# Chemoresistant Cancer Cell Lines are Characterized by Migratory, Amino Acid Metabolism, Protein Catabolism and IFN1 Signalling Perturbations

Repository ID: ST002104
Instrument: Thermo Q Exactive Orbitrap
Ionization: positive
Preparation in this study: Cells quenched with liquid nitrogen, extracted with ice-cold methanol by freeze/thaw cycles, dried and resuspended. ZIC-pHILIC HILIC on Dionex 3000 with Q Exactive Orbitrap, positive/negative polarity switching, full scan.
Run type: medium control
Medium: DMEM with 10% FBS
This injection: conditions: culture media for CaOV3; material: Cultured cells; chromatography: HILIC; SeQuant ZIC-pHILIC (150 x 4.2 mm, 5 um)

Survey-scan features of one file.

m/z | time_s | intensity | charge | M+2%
452.8067 | 919 | 1.0e6 | - | -
356.8735 | 919 | 1.0e6 | - | -
560.8150 | 919 | 9.6e5 | - | -
936.5868 | 919 | 9.2e5 | - | -
456.7994 | 919 | 9.1e5 | - | -
640.7551 | 919 | 8.6e5 | - | -
373.8664 | 919 | 8.4e5 | - | -
678.7286 | 919 | 8.0e5 | - | -
390.8053 | 919 | 7.9e5 | - | -
450.7830 | 919 | 7.2e5 | - | -
762.7101 | 919 | 7.1e5 | - | -
908.5661 | 919 | 7.0e5 | - | -
128.9671 | 919 | 7.0e5 | - | -
796.5599 | 919 | 6.9e5 | - | -
926.6801 | 919 | 6.6e5 | - | -
706.6700 | 919 | 6.6e5 | - | -
912.5596 | 919 | 6.5e5 | - | -
228.9017 | 920 | 3.0e6 | - | -
352.8317 | 920 | 2.8e6 | - | -
508.7695 | 920 | 2.5e6 | - | -
410.7904 | 920 | 2.4e6 | - | -
296.9182 | 920 | 2.2e6 | - | -
294.8731 | 920 | 2.1e6 | - | -
500.8597 | 920 | 2.0e6 | - | -
272.8914 | 920 | 1.9e6 | - | -
624.6846 | 920 | 1.9e6 | - | -
626.6821 | 920 | 1.8e6 | - | -
472.7913 | 920 | 1.6e6 | - | -
468.7490 | 920 | 1.6e6 | - | -
530.7501 | 920 | 1.5e6 | - | -
158.1541 | 920 | 1.5e6 | - | -
274.9359 | 920 | 1.5e6 | - | -
876.6310 | 920 | 1.4e6 | - | -
466.7524 | 920 | 1.4e6 | - | -
648.7108 | 920 | 1.2e6 | - | -
708.6678 | 920 | 1.2e6 | - | -
476.7064 | 920 | 1.2e6 | - | -
852.6035 | 920 | 1.1e6 | - | -
760.7144 | 920 | 1.0e6 | - | -
128.9435 | 920 | 1.0e6 | - | -
614.7322 | 920 | 1.0e6 | - | -
878.6275 | 920 | 9.8e5 | - | -
672.6915 | 920 | 9.1e5 | - | -
758.7158 | 920 | 8.7e5 | - | -
844.6938 | 920 | 8.5e5 | - | -
433.8222 | 920 | 8.2e5 | - | -
259.9461 | 920 | 7.8e5 | - | -
698.7138 | 920 | 7.8e5 | - | -
284.8417 | 920 | 7.1e5 | - | -
582.7972 | 920 | 6.8e5 | - | -
854.6000 | 920 | 6.8e5 | - | -
342.8218 | 921 | 2.8e6 | - | -
134.0449 | 921 | 2.4e6 | - | -
388.8087 | 921 | 2.3e6 | - | -
257.9492 | 921 | 2.3e6 | - | -
199.9908 | 921 | 2.2e6 | - | -
118.1228 | 921 | 1.8e6 | - | -
235.9674 | 921 | 1.2e6 | - | -
652.7054 | 921 | 1.2e6 | - | -
315.9075 | 921 | 1.1e6 | - | -
506.7223 | 921 | 9.7e5 | - | -
380.9002 | 921 | 9.4e5 | - | -
934.5915 | 921 | 8.2e5 | - | -
434.8175 | 921 | 8.1e5 | - | -
786.7370 | 921 | 7.8e5 | - | -
334.8920 | 921 | 7.0e5 | - | -
962.6070 | 921 | 6.9e5 | - | -
592.7499 | 922 | 2.1e6 | - | -
308.8681 | 922 | 1.6e6 | - | -
155.0428 | 922 | 1.6e6 | - | -
188.1759 | 922 | 9.5e5 | - | -
462.7339 | 922 | 9.2e5 | - | -
824.5831 | 922 | 8.9e5 | - | -
122.0716 | 922 | 7.7e5 | - | -
816.6741 | 922 | 7.0e5 | - | -
686.6365 | 922 | 6.6e5 | - | -
128.9392 | 922 | 6.5e5 | - | -
133.0609 | 923 | 3.9e6 | - | -
177.0248 | 923 | 2.2e6 | - | -
224.8859 | 923 | 1.3e6 | - | -
164.9303 | 923 | 1.2e6 | - | -
710.6639 | 923 | 1.1e6 | - | -
346.8159 | 923 | 1.0e6 | - | -
828.5768 | 923 | 8.2e5 | - | -
648.6628 | 923 | 7.4e5 | - | -
732.6939 | 923 | 7.0e5 | - | -
960.6104 | 923 | 6.6e5 | - | -
234.9832 | 923 | 6.6e5 | - | -
90.0915 | 923 | 3.2e6 | - | -
338.8059 | 923 | 2.4e6 | - | -
265.1117 | 923 | 2.2e6 | - | -
222.8888 | 923 | 2.0e6 | - | -
319.2723 | 923 | 1.5e6 | - | -
292.2490 | 923 | 1.3e6 | 2 | -
620.6425 | 923 | 9.6e5 | - | -
414.7274 | 924 | 2.9e6 | - | -
280.8475 | 924 | 1.9e6 | - | -
536.6618 | 924 | 1.2e6 | - | -
576.6308 | 924 | 1.0e6 | - | -
300.8073 | 924 | 9.3e5 | - | -
131.1180 | 925 | 4.0e6 | - | -
456.7205 | 925 | 2.7e6 | - | -
514.6794 | 925 | 2.1e6 | - | -
472.6864 | 925 | 2.0e6 | - | -
654.5734 | 925 | 7.3e5 | - | -
810.4626 | 925 | 6.9e5 | - | -
606.5696 | 926 | 3.4e6 | - | -
400.7582 | 926 | 2.2e6 | - | -
630.5958 | 926 | 1.3e6 | - | -
660.6136 | 926 | 8.8e5 | - | -
896.3610 | 926 | 7.7e5 | - | -
88.0757 | 926 | 7.6e5 | - | -
438.6846 | 926 | 6.9e5 | - | -
1018.2669 | 926 | 6.7e5 | - | -
784.4378 | 927 | 3.0e6 | - | -
610.5631 | 927 | 1.8e6 | - | -
958.3129 | 927 | 1.4e6 | - | -
518.6714 | 927 | 1.1e6 | - | -
778.5202 | 927 | 1.1e6 | - | -
602.5755 | 927 | 7.9e5 | - | -
893.4014 | 927 | 7.5e5 | - | -
780.4449 | 928 | 3.4e6 | - | -
142.9006 | 928 | 3.3e6 | - | -
786.4351 | 928 | 1.8e6 | - | -
778.4452 | 928 | 1.6e6 | - | -
756.7013 | 928 | 1.2e6 | - | -
948.4056 | 928 | 1.1e6 | - | -
783.4775 | 928 | 7.4e5 | - | -
844.3917 | 928 | 7.2e5 | - | -
762.6197 | 929 | 3.7e6 | - | -
775.4889 | 929 | 3.4e6 | - | -
121.9745 | 929 | 3.4e6 | - | -
769.5724 | 929 | 3.4e6 | - | -
760.6219 | 929 | 3.2e6 | - | -
764.6187 | 929 | 3.1e6 | - | -
752.7088 | 929 | 2.4e6 | - | -
750.7117 | 929 | 2.0e6 | - | -
747.7543 | 929 | 1.9e6 | - | -
758.6245 | 929 | 1.9e6 | - | -
179.9332 | 929 | 1.6e6 | - | -
749.7509 | 929 | 1.5e6 | - | -
664.5273 | 929 | 1.3e6 | - | -
745.7570 | 929 | 1.3e6 | - | -
202.8564 | 929 | 1.2e6 | - | -
748.7130 | 929 | 1.1e6 | - | -
742.7992 | 929 | 1.0e6 | - | -
164.1283 | 929 | 1.0e6 | - | -
900.3553 | 929 | 9.0e5 | - | -
953.3589 | 929 | 8.7e5 | - | -
668.5217 | 929 | 8.3e5 | - | -
496.6435 | 929 | 7.8e5 | - | -
740.8013 | 929 | 7.8e5 | - | -
743.7597 | 929 | 6.9e5 | - | -
950.4022 | 929 | 6.7e5 | - | -
767.5753 | 930 | 4.0e6 | - | -
486.6586 | 930 | 3.4e6 | - | -
757.6643 | 930 | 3.0e6 | - | -
260.8147 | 930 | 2.7e6 | - | -
755.6668 | 930 | 2.6e6 | - | -
776.5255 | 930 | 2.5e6 | - | -
759.6620 | 930 | 2.3e6 | - | -
768.5349 | 930 | 2.0e6 | - | -
766.6171 | 930 | 2.0e6 | - | -
771.5681 | 930 | 1.9e6 | - | -
763.5798 | 930 | 1.9e6 | - | -
754.7061 | 930 | 1.9e6 | - | -
761.6569 | 930 | 1.5e6 | - | -
753.6689 | 930 | 1.5e6 | - | -
123.9716 | 930 | 1.3e6 | - | -
666.5244 | 930 | 1.3e6 | - | -
956.3152 | 930 | 1.3e6 | - | -
181.9302 | 930 | 1.1e6 | - | -
193.9070 | 930 | 1.0e6 | - | -
191.9098 | 930 | 9.4e5 | - | -
955.3539 | 930 | 8.6e5 | - | -
751.7461 | 930 | 8.4e5 | - | -
744.7953 | 930 | 7.4e5 | - | -
763.6525 | 930 | 7.4e5 | - | -
550.6085 | 931 | 4.0e6 | - | -
770.5347 | 931 | 3.9e6 | - | -
765.5780 | 931 | 3.8e6 | - | -
779.4830 | 931 | 3.4e6 | - | -
608.5665 | 931 | 3.1e6 | - | -
494.6468 | 931 | 2.6e6 | - | -
781.4806 | 931 | 1.9e6 | - | -
378.7290 | 931 | 1.3e6 | - | -
842.3971 | 931 | 1.1e6 | - | -
320.7704 | 931 | 1.1e6 | - | -
954.3184 | 931 | 9.4e5 | - | -
1016.2710 | 931 | 8.8e5 | - | -
902.3514 | 931 | 7.9e5 | - | -
895.3971 | 931 | 6.6e5 | - | -
782.4409 | 932 | 4.0e6 | - | -
773.4903 | 932 | 2.1e6 | - | -
552.6055 | 932 | 2.0e6 | - | -
544.6170 | 932 | 1.5e6 | - | -
840.3994 | 932 | 1.3e6 | - | -
898.3583 | 932 | 1.1e6 | - | -
960.3112 | 932 | 1.1e6 | - | -
530.6450 | 932 | 9.9e5 | - | -
